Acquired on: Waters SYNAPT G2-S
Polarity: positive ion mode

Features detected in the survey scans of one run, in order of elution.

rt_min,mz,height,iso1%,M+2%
24.27,376.927,2.4e2,-,-
24.28,143.034,3.6e2,-,-
24.28,154.084,2.7e2,-,-
24.28,348.323,2.6e2,-,-
24.28,342.012,2.5e2,-,-
24.30,415.032,5.9e2,-,-
24.30,725.212,4.0e2,60,-
24.30,376.351,3.5e2,-,-
24.30,357.063,3.3e2,-,-
24.30,322.984,2.4e2,-,-
24.30,346.129,2.4e2,-,-
24.32,169.964,3.6e2,-,-
24.32,803.230,3.5e2,-,-
24.32,344.982,2.3e2,-,-
24.33,282.046,3.9e2,-,-
24.33,374.374,3.1e2,-,-
24.33,230.137,2.7e2,-,-
24.33,202.966,2.6e2,-,-
24.35,341.013,5.9e2,-,-
24.35,836.212,3.6e2,-,-
24.35,221.081,2.6e2,-,-
24.35,144.032,2.5e2,-,-
24.35,725.223,2.2e2,-,-
24.37,226.177,5.8e2,-,-
24.37,332.303,2.9e2,-,-
24.37,663.442,2.8e2,-,-
24.37,332.990,2.5e2,-,-
24.37,539.157,2.2e2,-,-
24.39,214.250,2.5e2,-,-
24.39,637.463,2.3e2,-,-
24.40,423.195,5.7e2,-,-
24.40,782.144,3.9e2,-,-
24.40,326.962,3.1e2,-,-
24.42,503.099,5.3e2,-,-
24.42,278.950,4.8e2,-,-
24.42,111.090,4.6e2,-,-
24.42,265.112,4.2e2,-,-
24.42,149.023,3.9e2,-,-
24.42,359.119,3.4e2,-,-
24.44,305.153,2.8e2,-,-
24.44,613.380,2.3e2,-,-
24.45,614.176,4.2e2,-,-
24.45,500.479,2.9e2,-,-
24.48,356.068,3.5e2,-,-
24.48,346.342,3.2e2,-,-
24.48,409.179,2.4e2,-,-
24.50,247.031,2.7e2,-,-
24.50,430.434,2.2e2,-,-
24.52,440.169,3.1e2,-,-
24.52,348.320,2.7e2,-,-
24.52,539.155,2.5e2,-,-
24.52,373.179,2.3e2,-,-
24.53,386.118,2.9e2,-,-
24.55,552.635,2.3e2,-,-
24.57,242.279,2.5e2,-,-
24.57,143.035,2.3e2,-,-
24.59,528.507,5.5e2,-,-
24.59,665.575,2.8e2,-,-
24.60,489.048,2.5e2,-,-
24.62,781.129,5.3e2,-,-
24.64,241.984,2.4e2,-,-
24.64,332.985,2.2e2,-,-
24.69,345.149,2.3e2,-,-
24.72,329.025,2.4e2,-,-
24.72,360.331,2.3e2,-,-
24.72,242.981,2.2e2,-,-
24.75,157.973,2.3e2,-,-
24.75,139.121,2.2e2,-,-
24.77,332.354,2.5e2,-,-
24.79,763.211,5.1e2,-,-
24.79,528.501,4.0e2,-,-
24.82,762.196,4.5e2,-,-
24.82,258.279,2.9e2,-,-
24.84,762.217,5.6e2,-,-
24.91,182.077,3.3e2,-,-
